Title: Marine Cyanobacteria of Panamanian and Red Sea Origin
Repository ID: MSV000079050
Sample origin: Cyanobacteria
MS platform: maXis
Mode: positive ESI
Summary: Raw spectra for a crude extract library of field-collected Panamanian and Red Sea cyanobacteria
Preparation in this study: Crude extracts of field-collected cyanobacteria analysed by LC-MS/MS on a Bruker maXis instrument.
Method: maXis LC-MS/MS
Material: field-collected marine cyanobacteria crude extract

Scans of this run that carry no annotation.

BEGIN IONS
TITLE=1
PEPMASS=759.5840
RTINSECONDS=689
213.1379 4
279.1593 4
391.2804 100
392.2839 31
393.2872 11
697.4718 5
745.6925 4
756.5261 3
756.5797 4
756.6212 9
757.3498 4
757.4932 9
757.6334 7
759.5797 5
END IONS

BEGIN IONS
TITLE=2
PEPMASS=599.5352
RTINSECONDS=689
135.0807 7
144.0811 63
454.4408 22
455.4428 16
456.4547 53
457.4608 20
480.4582 7
482.4739 7
530.4423 7
596.4989 13
596.5408 17
597.3034 13
597.5124 100
599.5277 73
END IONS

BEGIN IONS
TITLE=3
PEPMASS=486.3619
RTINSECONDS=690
262.1073 4
266.1409 6
374.2342 4
414.4099 11
415.4037 4
416.4251 7
417.4265 5
428.4266 6
429.4308 4
430.4385 4
447.4157 4
483.4728 4
484.4860 48
486.3547 100
END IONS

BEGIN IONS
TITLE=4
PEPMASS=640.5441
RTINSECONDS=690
133.0855 9
160.0748 6
177.1106 10
341.3487 7
371.2284 6
417.2988 6
477.3270 9
478.3257 5
572.3841 5
623.5077 26
624.5078 14
637.5415 11
638.5379 16
640.5358 100
END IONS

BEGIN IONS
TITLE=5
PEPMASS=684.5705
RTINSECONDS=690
97.1025 6
161.1146 5
177.1124 8
311.2898 5
506.4868 5
567.2916 5
667.5374 26
668.5379 14
681.3242 17
681.5671 7
682.3284 11
682.5502 6
682.5767 8
684.5629 100
END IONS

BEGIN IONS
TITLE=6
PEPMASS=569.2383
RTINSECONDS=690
144.0815 33
202.1242 39
230.1174 16
248.1279 100
249.1297 18
266.1383 77
348.1387 20
378.2657 22
400.2452 45
428.4232 31
460.2680 64
512.3705 45
567.4269 21
569.2317 89
END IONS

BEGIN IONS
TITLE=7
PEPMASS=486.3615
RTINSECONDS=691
202.1216 1
262.1034 2
266.1342 2
374.2310 5
414.4110 3
415.4085 3
416.4221 3
417.4294 2
428.4232 3
429.4287 2
483.3578 1
483.4731 2
484.4872 23
486.3548 100
END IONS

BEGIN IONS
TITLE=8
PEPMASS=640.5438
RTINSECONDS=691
133.0862 8
134.0914 3
144.0853 4
160.0732 5
177.1133 3
221.1387 5
371.2301 4
477.3206 6
623.5100 24
624.5143 13
625.5182 4
637.5472 8
638.5398 7
640.5363 100
END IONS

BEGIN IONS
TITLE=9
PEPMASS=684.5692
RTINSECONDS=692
486.3577 12
521.2920 13
594.3323 12
667.5314 15
680.5613 15
681.3287 38
681.4581 15
681.5612 17
682.3289 20
682.3723 12
682.4164 16
682.5430 16
682.5766 18
684.5626 100
END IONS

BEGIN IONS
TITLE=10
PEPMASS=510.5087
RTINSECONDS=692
147.1024 2
426.4049 3
438.4057 6
440.4242 15
441.4239 7
442.4437 14
443.4185 2
443.4507 3
454.4408 3
462.3667 2
507.4769 4
508.3484 3
508.4852 32
510.5037 100
END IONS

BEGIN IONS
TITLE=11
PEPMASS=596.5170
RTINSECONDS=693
133.0861 15
144.0815 26
177.1135 6
327.2029 8
385.3651 6
452.4265 7
454.4395 12
455.4430 12
456.4561 35
457.4651 9
579.4827 66
580.4858 32
594.5126 22
596.5105 100
END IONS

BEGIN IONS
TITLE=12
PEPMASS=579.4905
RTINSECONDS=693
105.0681 19
133.0869 35
177.1134 54
297.3208 17
327.2003 28
341.3434 14
457.4606 16
513.4739 15
576.3995 17
576.5149 100
577.3682 17
577.4178 18
577.5341 44
579.4835 72
END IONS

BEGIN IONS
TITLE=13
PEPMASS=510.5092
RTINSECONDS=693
286.2464 3
356.3448 3
426.4085 6
438.4069 3
439.4137 4
440.4261 13
441.4326 3
442.4438 8
443.4442 3
454.4392 6
457.4395 4
507.4711 8
508.4857 38
510.5030 100
END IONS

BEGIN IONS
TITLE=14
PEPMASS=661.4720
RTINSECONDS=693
559.2817 12
560.2680 11
561.2838 14
579.2945 41
580.3001 15
598.4110 12
658.3871 20
658.4277 34
658.5536 19
659.4321 47
659.4740 23
659.5345 19
659.5746 15
661.4658 100
END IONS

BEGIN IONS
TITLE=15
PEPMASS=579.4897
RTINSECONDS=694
121.0650 20
133.0870 19
177.1126 43
221.1354 21
327.1995 51
328.2070 17
341.3431 20
457.4628 18
576.4025 24
576.5110 70
577.3676 35
577.4010 21
577.5280 57
579.4841 100
END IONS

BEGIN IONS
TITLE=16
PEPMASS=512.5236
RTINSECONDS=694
105.0693 4
426.4030 13
427.4046 5
440.4296 11
441.4336 6
442.4450 15
443.4391 6
454.4408 5
456.4537 4
509.2567 5
509.4530 5
509.4940 7
510.5036 94
512.5181 100
END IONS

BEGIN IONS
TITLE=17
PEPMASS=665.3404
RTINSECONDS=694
105.0696 17
549.2826 12
559.2668 38
560.2729 20
561.2888 15
579.2963 79
580.2988 31
661.4708 10
661.5935 20
662.4844 15
662.5374 22
663.4844 14
663.5276 13
665.3351 100
END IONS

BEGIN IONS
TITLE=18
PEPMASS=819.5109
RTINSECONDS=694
161.0038 8
313.3312 8
333.2365 8
416.2947 8
486.3594 8
517.2786 32
518.2869 22
539.2534 10
543.2880 12
588.4885 9
816.5350 10
817.5773 13
817.6572 11
819.5047 100
END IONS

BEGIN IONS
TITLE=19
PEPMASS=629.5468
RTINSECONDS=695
105.0691 39
118.0641 39
160.0754 80
161.0788 16
200.9724 11
202.1212 13
426.4077 13
428.4244 36
429.4318 18
510.5048 16
626.5522 51
627.4524 18
627.5270 68
629.5376 100
END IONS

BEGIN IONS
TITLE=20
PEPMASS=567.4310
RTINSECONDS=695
137.0451 12
144.0801 31
248.1311 11
426.4074 15
428.4255 38
498.4184 10
552.5070 11
564.4235 9
564.4659 12
564.5222 21
565.3387 8
565.3767 13
565.5417 21
567.4234 100
END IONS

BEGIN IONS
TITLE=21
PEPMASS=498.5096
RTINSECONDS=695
274.2530 1
286.2534 1
300.2670 1
426.4109 13
427.4137 5
428.4268 29
429.4293 9
430.4392 7
431.4427 2
432.4416 1
496.4890 43
498.5051 100
END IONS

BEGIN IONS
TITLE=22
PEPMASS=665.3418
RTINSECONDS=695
551.3061 9
559.2685 60
560.2693 18
561.2863 21
562.2912 14
579.2963 54
580.3018 27
587.2637 15
588.2643 9
647.3210 23
648.3198 12
662.4514 10
662.5494 11
665.3337 100
END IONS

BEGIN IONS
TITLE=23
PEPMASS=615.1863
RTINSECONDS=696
312.2892 17
513.1612 13
527.1267 13
534.2665 12
544.4499 10
585.1875 11
594.5038 20
595.5132 11
611.5370 10
612.5168 20
613.1813 100
613.4658 10
613.5117 28
615.1780 66
END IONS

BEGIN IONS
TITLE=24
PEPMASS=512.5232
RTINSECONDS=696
165.0894 9
356.3327 4
396.3502 3
426.4101 8
427.4130 3
428.4178 3
440.4265 16
441.4270 8
442.4417 14
454.4444 8
509.4542 9
509.4910 5
510.5028 100
512.5176 90
END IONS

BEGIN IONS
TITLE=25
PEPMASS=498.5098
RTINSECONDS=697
160.1072 1
300.2701 1
426.4097 11
427.4128 3
428.4250 20
429.4288 8
430.4387 6
431.4471 2
495.4794 1
496.4873 39
498.5042 100
END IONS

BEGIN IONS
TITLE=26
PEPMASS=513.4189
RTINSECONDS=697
165.0877 1
426.4099 2
427.4153 1
440.4271 2
441.4290 2
442.4391 3
443.4455 1
444.4152 1
510.5018 8
511.3765 1
511.5050 7
513.4131 100
END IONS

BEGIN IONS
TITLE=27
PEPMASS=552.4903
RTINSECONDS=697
105.0691 9
133.0836 8
165.0895 9
283.1745 18
341.3391 8
428.4302 7
481.4587 8
535.4581 100
536.4595 32
537.4604 8
549.5092 16
550.5301 68
550.6216 9
552.4847 46
END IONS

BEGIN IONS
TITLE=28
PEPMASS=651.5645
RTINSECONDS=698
105.0690 9
121.0658 6
132.0836 8
160.0758 8
161.0866 6
203.1396 5
254.2894 6
264.2704 7
321.2404 5
648.4178 8
648.5189 33
649.4172 9
649.5312 40
651.5566 100
END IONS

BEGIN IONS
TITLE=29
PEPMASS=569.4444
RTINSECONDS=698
105.0699 29
144.0818 67
328.3005 10
329.3093 10
426.4106 12
428.4259 100
429.4283 24
430.4369 20
550.5089 16
552.5157 11
566.5089 14
567.4177 13
567.5181 20
569.4366 92
END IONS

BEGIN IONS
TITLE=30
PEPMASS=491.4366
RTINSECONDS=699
125.1353 7
133.0861 21
134.0896 7
177.1107 17
180.1125 8
195.1214 15
239.1505 41
297.3295 8
341.3391 11
424.3873 11
426.4057 14
489.3538 10
489.8110 10
491.4325 100
END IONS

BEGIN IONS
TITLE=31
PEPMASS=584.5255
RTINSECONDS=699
105.0695 14
106.0732 8
156.0649 5
165.0973 5
335.2608 5
442.4352 5
481.4489 5
564.5084 5
570.4868 5
581.4989 8
581.5380 14
582.4478 5
582.5077 32
584.5182 100
END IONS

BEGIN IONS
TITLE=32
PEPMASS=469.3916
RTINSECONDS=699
139.0821 1
185.0841 1
190.1528 1
192.0744 1
288.0547 1
400.3948 3
401.4030 1
402.4094 4
433.4009 1
450.4394 1
466.2367 1
466.3899 1
467.3708 1
469.3872 100
END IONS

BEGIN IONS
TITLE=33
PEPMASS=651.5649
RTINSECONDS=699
105.0701 9
118.0643 8
160.0771 12
264.2680 10
265.2686 7
454.4370 7
544.4597 6
569.4375 7
630.6183 10
648.4213 12
648.5171 28
649.4528 8
649.5351 40
651.5562 100
END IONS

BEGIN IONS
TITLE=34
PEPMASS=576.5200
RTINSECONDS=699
105.0682 29
121.0619 14
144.0803 26
430.4412 24
431.4455 23
454.4356 18
456.4550 38
503.2393 13
549.2837 19
573.4095 27
573.5148 62
574.4067 33
574.5172 78
576.5162 100
END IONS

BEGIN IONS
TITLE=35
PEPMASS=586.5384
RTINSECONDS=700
105.0708 20
144.0816 5
147.1168 4
156.0649 6
233.1873 4
337.2783 4
442.4467 5
461.3301 4
514.4565 4
516.4194 5
518.4319 4
583.5052 13
584.5209 67
586.5333 100
END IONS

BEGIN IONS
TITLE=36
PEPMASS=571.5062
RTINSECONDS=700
105.0694 21
144.0811 60
302.2373 16
426.4117 11
428.4250 77
429.4268 21
430.4407 21
500.4483 14
552.5162 20
568.4327 21
568.4869 20
569.4388 61
569.4894 22
571.5007 100
END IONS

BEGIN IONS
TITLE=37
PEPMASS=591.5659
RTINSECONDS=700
105.0697 17
151.1119 7
277.2190 5
311.3021 6
448.4048 5
508.4586 5
522.3238 10
545.4691 6
576.5034 5
588.4532 5
588.5231 26
589.4431 32
589.5443 46
591.5599 100
END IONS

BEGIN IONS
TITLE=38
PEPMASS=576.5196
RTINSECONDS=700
144.0799 26
421.2370 16
430.4400 27
431.4450 26
456.4575 33
476.2239 17
503.2433 54
521.2606 22
549.2838 58
550.2889 24
573.5176 85
574.3997 28
574.5136 100
576.5134 92
END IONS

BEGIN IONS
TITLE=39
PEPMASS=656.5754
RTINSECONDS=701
105.0707 23
118.0642 21
160.0759 40
223.1409 19
381.1300 20
454.4383 26
569.2327 44
570.2305 28
572.2497 20
599.4438 16
652.5641 22
653.5492 55
654.5575 48
656.5719 100
END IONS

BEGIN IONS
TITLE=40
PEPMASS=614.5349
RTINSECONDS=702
105.0700 9
160.0732 14
188.1117 11
496.4832 14
498.4984 9
542.4317 8
544.4527 21
546.4731 13
547.4759 10
594.5178 8
611.5256 13
612.3960 13
612.5225 44
614.5291 100
END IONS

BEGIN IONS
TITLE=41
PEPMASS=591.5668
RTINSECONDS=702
105.0711 14
144.0785 10
427.4016 6
452.4241 7
472.4414 5
523.4438 5
555.4363 5
571.4764 5
574.4261 5
588.4374 5
588.5287 26
589.4447 51
589.5411 31
591.5605 100
END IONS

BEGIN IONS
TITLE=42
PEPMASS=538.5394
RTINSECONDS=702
105.0694 10
106.0739 6
431.4442 4
432.4433 4
452.4189 4
452.4485 4
466.4391 9
467.4466 6
468.4528 13
517.5035 4
534.5028 4
535.5073 100
536.5149 50
538.5325 56
END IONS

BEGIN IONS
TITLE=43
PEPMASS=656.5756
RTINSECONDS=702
105.0692 9
132.0808 9
160.0756 33
223.1457 15
353.2048 12
569.2321 32
570.2387 9
571.2271 21
652.5613 10
653.5015 25
653.5536 41
654.4414 15
654.5438 41
656.5718 100
END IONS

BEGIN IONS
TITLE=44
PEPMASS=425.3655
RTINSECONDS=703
272.2513 3
274.2535 2
311.2163 4
311.3032 2
364.8813 3
385.2300 2
394.2455 3
408.4343 4
422.3430 6
423.1984 2
423.3449 4
425.3611 100
END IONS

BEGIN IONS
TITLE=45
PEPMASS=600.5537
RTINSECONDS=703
105.0694 6
144.0812 22
145.0832 8
454.4421 11
455.4413 4
456.4578 17
457.4627 6
530.4731 2
579.5274 3
597.3990 3
597.5153 19
598.3226 3
598.5325 33
600.5503 100
END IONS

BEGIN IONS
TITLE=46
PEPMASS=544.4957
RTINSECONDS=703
103.0556 6
105.0708 18
163.1479 9
229.1980 6
250.2533 8
454.4369 8
526.4769 8
528.4438 14
529.4422 5
541.5178 7
541.5437 9
542.4794 30
542.5248 18
544.4888 100
END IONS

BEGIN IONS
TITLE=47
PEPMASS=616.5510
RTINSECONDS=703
105.0712 10
144.0809 9
160.0753 12
466.4028 7
494.4703 5
496.4895 6
544.4540 11
546.4650 6
596.5302 5
613.4043 7
613.5170 26
614.4132 9
614.5272 100
616.5449 93
END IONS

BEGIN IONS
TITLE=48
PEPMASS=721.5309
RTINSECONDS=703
202.1612 5
227.1979 6
379.2233 7
425.3747 5
525.5247 8
663.4919 6
683.6208 5
717.5679 5
718.4614 6
719.4618 10
719.4987 7
719.5718 9
719.6370 7
721.5242 100
END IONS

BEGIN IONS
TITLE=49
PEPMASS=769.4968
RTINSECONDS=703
251.1249 10
410.2614 15
491.2610 16
519.2901 22
713.5163 10
765.5481 26
766.4813 12
766.5535 30
766.6453 14
767.5015 14
767.5506 14
767.5612 13
767.6573 13
769.4861 100
END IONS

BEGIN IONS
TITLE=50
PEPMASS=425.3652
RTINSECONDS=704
134.0981 2
198.0920 3
272.2421 2
302.2815 3
310.2133 4
311.2188 1
334.3148 2
377.1818 2
406.3775 2
408.3874 2
422.3435 3
423.3401 3
423.4799 1
425.3608 100
END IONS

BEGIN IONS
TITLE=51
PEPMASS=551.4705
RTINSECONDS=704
105.0689 7
108.0777 5
165.0917 13
428.4255 7
430.4398 5
466.3886 5
480.4542 6
481.4622 10
482.4786 8
483.4691 5
536.5251 5
548.5154 27
549.5200 46
551.4654 100
END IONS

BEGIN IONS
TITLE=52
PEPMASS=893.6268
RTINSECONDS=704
57.0408 3
149.0920 3
247.1636 4
329.1669 2
425.3527 3
487.3430 3
623.4510 2
889.6723 4
890.6801 5
891.4421 3
891.5466 7
891.6461 4
891.7032 5
893.6194 100
END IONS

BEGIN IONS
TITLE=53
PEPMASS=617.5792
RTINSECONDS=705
105.0689 8
144.0790 4
160.0760 5
496.4856 7
497.4972 4
500.5121 3
544.4492 10
545.4526 4
546.4680 5
547.4929 4
614.5303 44
615.4523 8
615.5445 49
617.5740 100
END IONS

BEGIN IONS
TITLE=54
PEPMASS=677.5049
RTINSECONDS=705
187.0742 26
191.0719 30
193.0860 29
221.0782 27
233.0824 54
239.0895 39
279.0809 54
507.2898 28
617.4083 30
673.5593 37
674.4650 41
674.5469 100
675.4599 44
675.5582 80
END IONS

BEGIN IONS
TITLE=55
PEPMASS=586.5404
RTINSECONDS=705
105.0702 12
144.0814 5
177.0908 3
286.2693 4
309.1289 3
441.3173 2
482.4800 3
518.4574 2
530.4800 2
566.4671 3
583.5067 4
584.3856 2
584.5191 49
586.5340 100
END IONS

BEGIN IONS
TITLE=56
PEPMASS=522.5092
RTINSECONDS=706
105.0686 3
146.0972 2
314.2844 3
370.3438 2
452.4258 11
453.4268 9
454.4409 44
455.4449 23
456.4554 27
457.4565 2
469.4546 2
519.4753 2
520.4861 14
522.5037 100
END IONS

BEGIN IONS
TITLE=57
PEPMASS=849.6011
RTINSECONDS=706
135.0848 2
421.3712 2
543.2905 3
544.2941 2
808.0049 2
829.6395 2
845.5155 5
845.6279 5
845.7228 2
846.5194 8
847.5018 3
847.5475 4
847.6628 2
849.5910 100
END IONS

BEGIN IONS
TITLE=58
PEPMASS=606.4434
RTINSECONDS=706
105.0686 11
192.0675 11
276.1589 25
280.1547 12
304.1535 17
322.1670 63
323.1653 14
434.2917 28
504.4558 11
603.5597 68
604.4206 16
604.5099 40
604.5519 31
606.4352 100
END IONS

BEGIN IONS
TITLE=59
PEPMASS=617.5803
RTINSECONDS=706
105.0693 4
121.0654 3
144.0774 3
174.0863 3
188.1100 5
281.2335 3
497.5033 4
498.5035 4
544.4554 8
545.4567 6
546.4633 5
614.5306 24
615.5370 32
617.5754 100
END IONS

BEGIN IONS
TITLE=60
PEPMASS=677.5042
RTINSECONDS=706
144.0792 7
149.0920 4
193.0894 5
205.0923 4
221.0882 5
239.0945 7
279.0897 4
554.5033 5
562.5216 5
674.4679 6
674.5476 12
675.4649 6
675.5550 13
677.4968 100
END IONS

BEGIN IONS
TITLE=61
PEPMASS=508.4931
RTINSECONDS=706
105.0659 9
308.1980 18
312.2689 10
322.2404 7
436.4128 9
438.4115 22
439.4109 11
440.4235 49
441.4304 15
442.4353 40
505.4072 7
506.4714 68
506.5477 8
508.4873 100
END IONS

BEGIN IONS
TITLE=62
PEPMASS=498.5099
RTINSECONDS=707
266.2812 1
284.2947 1
426.4094 7
427.4130 2
428.4258 17
429.4266 4
430.4413 8
431.4444 2
464.4488 1
482.4554 5
483.4618 1
495.4778 1
496.4878 26
498.5036 100
END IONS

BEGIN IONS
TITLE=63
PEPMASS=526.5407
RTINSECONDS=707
105.0691 3
454.4399 11
455.4443 4
456.4550 14
457.4591 6
458.4601 1
523.5063 6
524.5186 76
526.5340 100
END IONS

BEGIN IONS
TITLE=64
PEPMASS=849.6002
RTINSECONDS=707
152.0839 2
209.1351 2
543.2930 7
544.2970 5
545.2860 4
746.6725 3
791.5689 3
845.5156 11
845.6335 9
846.5187 15
846.6431 7
847.5247 8
847.6687 3
849.5891 100
END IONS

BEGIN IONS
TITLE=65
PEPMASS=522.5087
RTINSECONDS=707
105.0726 3
158.0922 3
416.4334 2
450.4043 3
452.4241 15
453.4300 6
454.4409 56
455.4446 14
456.4564 33
457.4644 3
519.3685 3
519.4683 5
520.4844 26
522.5022 100
END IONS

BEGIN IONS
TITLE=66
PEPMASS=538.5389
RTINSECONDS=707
105.0709 8
422.3748 7
431.4420 5
466.4422 12
467.4534 4
468.4537 8
469.4525 4
472.4060 5
518.5266 9
534.5099 5
535.5031 81
536.4423 4
536.5133 87
538.5338 100
END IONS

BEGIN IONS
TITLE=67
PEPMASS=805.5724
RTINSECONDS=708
117.0714 2
146.1172 2
188.0450 2
367.2364 2
442.3774 2
505.3373 2
582.8906 2
801.5607 3
801.6298 3
802.6235 3
803.3960 2
803.5460 2
803.6434 4
805.5634 100
END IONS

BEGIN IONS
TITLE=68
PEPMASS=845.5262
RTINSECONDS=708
109.1078 3
143.0815 6
206.1011 4
225.1433 3
280.1670 4
344.2174 4
383.2876 4
543.2922 39
544.3004 10
545.2939 6
842.5993 7
842.6746 3
843.6226 9
845.5177 100
END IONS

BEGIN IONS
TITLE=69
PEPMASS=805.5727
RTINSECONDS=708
211.1505 1
242.1118 1
286.2249 1
333.0934 2
351.0948 1
635.3849 2
801.6058 4
802.5273 2
802.5889 4
802.6305 2
803.4590 1
803.5261 2
803.6184 2
805.5652 100
END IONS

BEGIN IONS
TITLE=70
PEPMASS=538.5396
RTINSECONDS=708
105.0707 5
106.0744 7
294.3141 4
312.2656 3
431.4440 7
452.4232 4
466.4370 5
467.4461 3
468.4565 7
469.4561 4
518.5358 3
535.5076 85
536.5139 63
538.5349 100
END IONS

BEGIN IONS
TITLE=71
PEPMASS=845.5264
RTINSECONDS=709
163.0747 9
360.2576 7
364.1769 10
377.2412 6
517.2637 6
543.2935 37
543.3857 6
544.2966 14
547.4218 6
842.6384 11
843.2369 6
843.5511 7
843.6758 17
845.5182 100
END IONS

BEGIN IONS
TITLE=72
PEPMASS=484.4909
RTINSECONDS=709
412.3954 9
414.4082 16
416.4245 18
426.4118 7
428.4264 8
429.4274 7
430.4392 18
431.4128 8
449.4442 7
481.4204 20
482.2744 9
482.4279 17
482.4699 26
484.4850 100
END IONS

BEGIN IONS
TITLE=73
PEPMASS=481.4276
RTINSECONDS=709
121.0994 21
136.0745 12
149.0997 10
149.1284 15
276.2067 12
412.3838 20
414.4135 48
415.4060 13
426.4122 15
427.4117 12
429.4393 20
441.3088 15
478.4286 13
481.4209 100
END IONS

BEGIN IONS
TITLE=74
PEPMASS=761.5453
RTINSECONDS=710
167.1430 2
184.1061 3
235.0968 3
293.1710 2
650.4525 3
757.5863 3
758.4343 3
758.4850 4
758.6285 5
759.5077 6
759.5563 3
759.5894 3
759.6442 5
761.5378 100
END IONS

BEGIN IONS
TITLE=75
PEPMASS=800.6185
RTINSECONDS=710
333.0995 15
351.3558 12
544.2949 16
745.4745 12
796.5143 12
796.6371 14
797.5015 20
797.5232 12
797.6097 12
797.6551 23
797.7019 12
798.5435 12
798.6827 27
800.6067 100
END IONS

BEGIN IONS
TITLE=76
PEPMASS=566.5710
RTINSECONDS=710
428.4243 9
434.2354 11
447.2189 13
461.2275 9
496.4897 10
508.2790 10
536.2780 10
537.2990 10
550.4845 22
563.3025 77
563.5272 24
564.3034 81
564.5513 30
566.5647 100
END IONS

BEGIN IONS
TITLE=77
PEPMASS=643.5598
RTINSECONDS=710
144.0829 19
160.0766 18
553.4955 28
554.4949 18
561.5270 21
571.5061 38
572.5054 24
573.5123 21
589.5172 23
640.4265 28
640.5580 100
641.3428 22
641.5589 71
643.5615 64
END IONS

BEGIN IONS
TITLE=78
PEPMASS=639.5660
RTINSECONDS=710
105.0696 9
118.0650 10
160.0702 15
249.2208 7
496.4865 10
553.4995 7
571.5096 11
589.5167 13
607.5129 9
636.4109 18
636.5369 53
637.4496 17
637.5433 48
639.5651 100
END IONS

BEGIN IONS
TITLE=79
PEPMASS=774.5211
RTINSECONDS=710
231.1040 13
260.1653 11
277.1050 21
288.1639 12
295.1162 12
306.1746 13
334.1632 16
351.1746 10
602.3658 10
714.4962 26
715.4995 13
771.6281 11
772.4976 26
774.5099 100
END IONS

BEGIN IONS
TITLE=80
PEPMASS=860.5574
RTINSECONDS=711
201.1013 11
303.1258 11
316.1879 12
332.1851 23
360.1775 14
378.1953 20
527.2933 13
688.3916 16
740.5063 15
800.5347 26
857.5922 14
858.5274 27
858.6531 31
860.5464 100
END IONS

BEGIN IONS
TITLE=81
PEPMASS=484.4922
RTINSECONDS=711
123.1191 12
272.2317 10
285.2937 8
347.6971 9
412.3847 14
413.3985 9
414.4061 25
416.4138 12
426.4138 8
428.4260 15
434.2380 9
482.4271 14
482.4660 53
484.4879 100
END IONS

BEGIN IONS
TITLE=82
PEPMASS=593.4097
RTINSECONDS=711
144.0823 7
149.0591 5
195.0643 8
213.0760 15
294.1309 5
421.2594 5
454.4416 6
533.3843 8
590.4464 37
590.5351 18
591.3851 45
591.4542 12
591.5609 64
593.4034 100
END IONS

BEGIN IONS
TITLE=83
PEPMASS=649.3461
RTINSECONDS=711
105.0707 4
264.2690 10
265.2729 4
447.2184 5
535.2710 10
561.2911 7
563.3023 70
564.3055 35
565.3062 12
630.6231 7
646.4958 5
647.4991 6
647.5577 8
649.3391 100
END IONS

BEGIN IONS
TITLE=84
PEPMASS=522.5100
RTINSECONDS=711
250.1426 9
260.2330 3
271.1610 4
278.1370 5
452.4243 18
453.4277 4
454.4407 62
455.4444 16
456.4550 38
457.4629 4
519.4769 5
520.3992 33
520.4861 24
522.5036 100
END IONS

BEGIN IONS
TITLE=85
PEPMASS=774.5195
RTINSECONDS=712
231.0996 12
260.1603 11
295.1143 22
307.1764 11
316.1566 10
334.1698 16
602.3712 11
712.4717 11
714.4878 19
715.4941 10
771.6570 10
772.4972 56
772.6033 15
774.5130 100
END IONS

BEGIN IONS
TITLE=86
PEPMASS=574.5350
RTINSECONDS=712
105.0695 10
144.0818 33
145.0812 15
195.0617 9
213.0737 11
272.2556 9
428.4253 21
429.4263 11
430.4408 18
431.4395 21
571.5006 32
572.3703 8
572.5147 100
574.5312 97
END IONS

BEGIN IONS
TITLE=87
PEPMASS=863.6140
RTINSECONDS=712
415.1753 51
471.2362 36
527.3016 27
528.3032 16
581.2393 13
637.2952 14
693.3636 36
694.3607 27
731.4149 16
749.4237 29
750.4265 18
860.5515 29
861.5513 17
863.6041 100
END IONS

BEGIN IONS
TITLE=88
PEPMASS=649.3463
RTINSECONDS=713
264.2665 7
461.2323 3
535.2693 4
536.2738 3
561.2868 8
562.2844 3
563.3021 100
564.3053 34
565.3080 8
630.6146 5
646.5224 3
646.5865 5
647.5446 5
649.3380 76
END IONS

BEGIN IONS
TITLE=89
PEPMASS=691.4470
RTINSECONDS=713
205.0869 12
223.0977 5
251.0915 32
252.0942 6
269.1046 5
307.1540 4
325.1626 4
519.2919 8
631.4195 6
688.4767 7
689.4705 8
689.5486 6
689.5897 4
691.4401 100
END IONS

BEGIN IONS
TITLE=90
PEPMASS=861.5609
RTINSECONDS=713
163.1110 30
415.1749 100
471.2380 95
472.2410 37
527.2982 93
528.3030 32
637.3024 38
676.3639 24
693.3643 88
694.3649 51
731.4134 28
749.4283 71
750.4301 37
861.5498 25
END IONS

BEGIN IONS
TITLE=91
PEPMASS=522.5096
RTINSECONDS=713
149.0974 6
191.1072 4
250.1433 15
251.1488 4
271.1542 4
296.1480 4
452.4247 26
453.4266 7
454.4413 38
455.4464 15
456.4548 33
520.3975 39
520.4863 27
522.5033 100
END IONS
